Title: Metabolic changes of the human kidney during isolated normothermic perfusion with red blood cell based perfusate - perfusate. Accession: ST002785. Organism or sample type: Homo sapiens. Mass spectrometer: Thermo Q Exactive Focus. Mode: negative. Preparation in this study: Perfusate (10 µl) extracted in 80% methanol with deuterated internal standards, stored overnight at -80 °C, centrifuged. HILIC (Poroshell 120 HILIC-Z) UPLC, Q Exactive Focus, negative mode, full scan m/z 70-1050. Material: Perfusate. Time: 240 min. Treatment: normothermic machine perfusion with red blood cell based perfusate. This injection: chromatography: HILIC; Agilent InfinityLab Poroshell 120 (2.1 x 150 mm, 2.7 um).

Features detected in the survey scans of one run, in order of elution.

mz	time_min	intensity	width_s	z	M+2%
174.895	14.41	2.1e5	7	-	-
146.025	14.42	3.0e4	13	-	-
96.977	14.42	6.8e4	5	-	-
78.958	14.43	2.4e5	4	-	-
119.000	14.43	4.9e4	9	-	-
185.118	14.43	3.3e4	23	-	-
98.967	14.49	4.1e4	6	-	-
78.958	14.49	2.2e5	11	-	-
76.970	14.50	5.9e4	7	-	-
125.900	14.50	3.6e4	3	-	-
96.977	14.50	7.7e4	4	-	-
119.069	14.50	5.1e4	7	-	-
174.893	14.52	1.9e5	4	-	-
118.999	14.52	3.9e4	5	-	-
159.077	14.52	3.4e4	2	-	-
175.022	14.52	3.0e4	4	-	-
76.979	14.53	2.9e4	6	-	-
158.127	14.54	3.1e4	36	-	-
125.900	14.55	4.3e4	2	-	-
174.906	14.55	3.9e4	9	-	-
115.007	14.55	2.4e5	15	-	-
175.019	14.55	2.1e5	8	-	-
175.005	14.55	4.8e4	17	-	-
156.895	14.55	2.9e4	4	-	-
98.967	14.56	4.2e4	5	-	-
125.900	14.58	4.1e4	2	-	-
174.895	14.59	2.1e5	5	-	-
96.977	14.59	8.4e4	12	-	-
119.000	14.59	5.1e4	5	-	-
78.958	14.59	2.2e5	10	-	-
175.016	14.59	8.4e4	5	-	-
76.970	14.61	5.6e4	3	-	-
119.070	14.62	4.3e4	4	-	-
119.001	14.63	4.7e4	2	-	-
105.019	14.65	1.2e5	114	-	-
76.979	14.65	2.8e4	5	-	-
125.900	14.67	3.9e4	6	-	-
78.958	14.67	1.9e5	5	-	-
175.018	14.68	2.0e5	11	-	-
78.958	14.68	2.2e5	6	-	-
185.118	14.68	2.8e4	34	-	-
174.893	14.69	1.7e5	5	-	-
151.061	14.70	3.6e4	34	-	-
583.974	14.71	5.6e4	61	1	-
174.907	14.71	3.5e4	3	-	-
125.900	14.71	3.8e4	10	-	-
317.860	14.71	2.8e4	5	-	-
156.894	14.73	3.4e4	5	-	-
175.021	14.74	1.3e5	4	-	-
306.875	14.74	2.9e4	3	-	-
76.979	14.74	2.8e4	2	-	-
252.944	14.75	2.8e4	26	-	-
87.045	14.76	4.9e4	45	-	-
115.007	14.76	2.3e5	30	-	-
175.020	14.76	1.6e5	1	-	-
156.894	14.76	3.0e4	10	-	-
76.970	14.77	5.5e4	4	-	-
78.958	14.77	2.1e5	12	-	-
119.069	14.78	5.4e4	10	-	-
174.907	14.80	2.9e4	6	-	-
175.006	14.83	4.2e4	12	-	-
175.020	14.83	1.8e5	2	-	-
174.895	14.85	1.9e5	6	-	-
98.967	14.87	4.8e4	32	-	-
119.070	14.88	5.4e4	3	-	-
111.020	14.89	3.9e4	17	-	-
175.020	14.90	1.4e5	2	-	-
119.000	14.90	5.0e4	13	-	-
174.895	14.90	1.9e5	11	-	-
172.088	14.92	3.1e4	37	-	-
76.970	14.93	6.0e4	5	-	-
78.958	14.96	2.2e5	4	-	-
174.900	14.96	4.8e4	3	-	-
125.900	14.96	3.6e4	7	-	-
113.024	14.96	3.3e4	44	-	-
133.014	14.97	6.8e4	206	-	-
111.001	14.97	4.4e4	3	-	-
96.977	14.99	7.4e4	19	-	-
125.900	15.00	3.9e4	3	-	-
174.907	15.02	4.1e4	11	-	-
76.970	15.03	6.2e4	2	-	-
78.958	15.03	1.9e5	5	-	-
76.970	15.05	5.7e4	4	-	-
92.034	15.06	2.3e5	66	-	-
174.899	15.06	6.0e4	16	-	-
119.070	15.07	5.2e4	3	-	-
125.900	15.07	3.8e4	4	-	-
156.894	15.08	3.4e4	13	-	-
78.958	15.08	2.2e5	2	-	-
136.991	15.08	5.8e4	134	-	-
76.970	15.11	6.1e4	5	-	-
287.397	15.12	3.0e4	2	-	-
175.016	15.13	9.0e4	3	-	-
174.893	15.16	1.6e5	6	-	-
125.900	15.16	3.8e4	7	-	-
130.060	15.16	2.8e4	15	-	-
175.018	15.17	2.0e5	24	-	-
119.070	15.17	5.2e4	10	-	-
358.906	15.17	4.4e4	265	-	-
174.907	15.17	3.8e4	16	-	-
